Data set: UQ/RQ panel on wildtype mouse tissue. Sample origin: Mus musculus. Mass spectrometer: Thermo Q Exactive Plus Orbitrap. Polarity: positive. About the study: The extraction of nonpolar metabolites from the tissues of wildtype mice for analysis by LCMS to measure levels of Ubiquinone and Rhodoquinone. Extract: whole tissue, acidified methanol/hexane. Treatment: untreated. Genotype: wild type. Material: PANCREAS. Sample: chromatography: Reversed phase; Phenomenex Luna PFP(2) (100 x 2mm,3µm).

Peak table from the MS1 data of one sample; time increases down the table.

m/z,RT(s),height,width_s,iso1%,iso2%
939.473,665,1.5e4,8,-,-
882.498,665,1.8e4,2,-,-
843.460,665,1.6e4,3,-,-
724.796,665,3.0e4,18,-,-
798.453,665,2.0e4,4,-,-
848.450,665,2.4e4,4,-,-
926.522,665,2.2e4,7,-,-
867.482,665,1.7e4,4,-,-
866.480,665,1.7e4,1,-,-
823.456,666,1.8e4,4,-,-
607.499,666,2.2e4,1,-,-
815.554,666,2.6e4,9,-,-
707.532,666,2.1e4,1,-,-
815.701,666,3.4e4,3,-,-
866.461,666,2.6e4,4,-,-
763.468,666,2.9e4,2,-,-
907.545,666,1.9e4,4,-,-
840.442,666,1.6e4,3,-,-
802.468,666,1.6e4,2,-,-
842.462,667,2.2e4,6,-,-
850.472,667,4.2e4,10,55,-
705.588,667,1.9e4,2,-,-
883.518,667,2.1e4,2,-,-
719.430,667,2.1e4,10,-,-
890.598,667,1.7e4,2,-,-
923.489,668,1.5e4,2,-,-
882.483,668,2.6e4,8,-,-
877.554,668,2.2e4,2,-,-
827.478,668,2.1e4,12,-,-
927.511,668,1.6e4,5,-,-
877.577,669,2.4e4,1,-,-
828.512,669,2.3e4,3,-,-
870.546,669,2.2e4,10,-,-
926.518,669,2.3e4,18,-,-
861.534,669,3.0e4,2,-,-
822.600,669,1.6e4,7,-,-
852.495,669,1.5e4,1,-,-
826.470,669,3.2e4,15,-,-
907.526,669,2.1e4,3,-,-
923.497,669,1.5e4,4,76,-
842.661,670,1.9e4,12,-,-
795.566,670,2.0e4,9,-,-
912.553,670,1.8e4,3,-,-
815.702,670,3.7e4,9,-,-
878.588,670,3.0e4,24,-,-
815.551,671,2.4e4,4,-,-
877.554,671,1.9e4,3,-,-
875.487,671,1.7e4,14,-,-
851.470,671,2.6e4,2,-,-
822.448,671,1.6e4,5,-,-
842.441,671,2.6e4,4,-,-
890.595,671,1.9e4,3,-,-
908.529,671,1.5e4,7,-,-
874.481,672,2.5e4,3,-,-
827.488,672,1.7e4,1,-,-
856.486,672,1.6e4,2,-,-
848.444,672,2.3e4,2,-,-
884.523,672,2.2e4,3,-,-
802.464,672,1.7e4,2,-,-
814.552,673,4.3e4,1,-,-
861.543,673,3.3e4,7,-,-
797.594,673,2.5e4,4,78,-
851.482,673,1.9e4,5,-,-
843.463,673,1.9e4,5,-,-
828.520,673,1.7e4,2,-,-
840.443,673,1.7e4,6,-,-
880.588,673,2.0e4,13,-,-
874.492,673,1.7e4,1,-,-
763.489,673,2.7e4,10,-,-
863.553,673,2.1e4,10,-,-
773.515,674,3.5e4,1,-,-
861.533,674,2.4e4,1,-,-
795.558,674,2.2e4,1,-,-
890.610,674,1.8e4,2,-,-
844.473,674,1.7e4,2,-,-
923.494,674,1.6e4,1,-,-
797.579,674,2.5e4,2,70,-
884.512,674,1.9e4,3,-,-
939.474,674,1.7e4,9,-,-
842.441,675,2.8e4,2,-,-
880.607,675,2.3e4,2,-,-
907.541,675,2.2e4,6,-,-
912.548,675,1.7e4,5,-,-
848.465,675,1.8e4,15,-,-
867.479,675,1.7e4,3,75,-
846.460,675,1.7e4,4,-,-
800.457,675,1.6e4,4,-,-
773.520,675,3.5e4,1,-,-
731.587,675,1.8e4,20,-,-
877.580,676,2.3e4,2,-,-
773.532,676,3.9e4,1,-,-
883.510,676,3.0e4,15,-,-
826.470,676,2.8e4,10,-,-
874.480,676,2.2e4,4,-,-
824.606,676,1.9e4,13,-,-
866.473,676,2.4e4,3,-,-
825.451,676,2.2e4,1,-,-
874.494,677,1.7e4,2,-,-
856.473,677,1.6e4,4,-,-
819.587,677,2.1e4,1,-,-
846.460,677,1.8e4,2,-,-
773.518,678,4.1e4,2,-,-
877.555,678,1.7e4,1,-,-
843.464,678,1.5e4,2,-,-
850.467,678,3.9e4,7,-,-
842.465,678,2.4e4,2,-,-
907.527,678,2.1e4,1,-,-
842.442,678,2.8e4,3,-,-
795.556,678,2.1e4,4,-,-
797.576,678,2.0e4,3,-,-
866.458,679,2.9e4,2,43,-
819.595,679,2.4e4,5,-,-
820.457,679,1.5e4,4,-,-
758.219,679,1.6e4,29,75,-
623.505,680,2.6e4,4,-,-
854.572,680,1.7e4,14,-,-
773.535,680,4.0e4,1,-,-
877.575,680,2.5e4,5,-,-
830.552,680,1.6e4,2,-,-
815.701,680,3.7e4,3,-,-
843.467,680,1.9e4,8,66,-
854.575,681,2.0e4,3,-,-
907.547,681,1.7e4,3,-,-
800.553,681,1.5e4,1,-,-
763.483,681,1.9e4,7,-,-
724.260,682,2.5e4,2,41,-
884.522,682,2.4e4,9,-,-
789.513,682,3.5e4,1,-,-
851.482,682,2.1e4,7,-,-
842.465,682,2.0e4,1,-,-
779.552,682,1.7e4,1,-,-
842.441,682,2.6e4,2,-,-
866.453,682,2.6e4,2,-,-
900.542,682,1.7e4,5,-,-
724.797,682,2.4e4,1,-,-
839.552,683,3.1e4,22,-,-
854.590,683,2.1e4,2,-,-
815.555,683,2.8e4,17,-,-
866.479,683,2.2e4,1,-,-
874.497,683,1.9e4,1,-,-
881.504,684,1.6e4,3,-,-
851.466,684,2.2e4,2,-,-
779.553,684,1.7e4,2,-,-
830.556,684,1.5e4,3,-,-
874.487,684,1.6e4,3,-,-
814.554,685,4.3e4,3,-,-
867.482,685,1.6e4,1,-,-
789.512,685,2.5e4,1,-,-
854.570,685,1.8e4,2,-,-
842.467,685,2.1e4,3,-,-
890.597,685,2.0e4,7,-,-
731.585,685,1.7e4,10,-,-
926.532,685,1.6e4,1,-,-
883.513,685,2.3e4,2,-,-
795.552,685,1.9e4,1,-,-
907.535,685,1.8e4,1,-,-
900.549,685,1.5e4,3,-,-
874.500,686,1.8e4,2,-,-
824.598,686,1.6e4,2,-,-
828.516,686,1.9e4,4,-,-
877.558,686,2.2e4,3,-,-
797.578,686,2.0e4,4,-,-
795.567,686,1.9e4,2,-,-
843.457,686,1.8e4,1,-,-
854.589,687,2.3e4,1,-,-
875.488,687,1.6e4,1,-,-
848.469,687,1.8e4,3,-,-
842.663,688,1.9e4,8,-,-
830.547,688,1.7e4,3,-,-
863.558,688,2.1e4,2,-,-
795.573,689,1.8e4,2,-,-
854.591,689,2.0e4,2,-,-
877.572,689,2.5e4,3,-,-
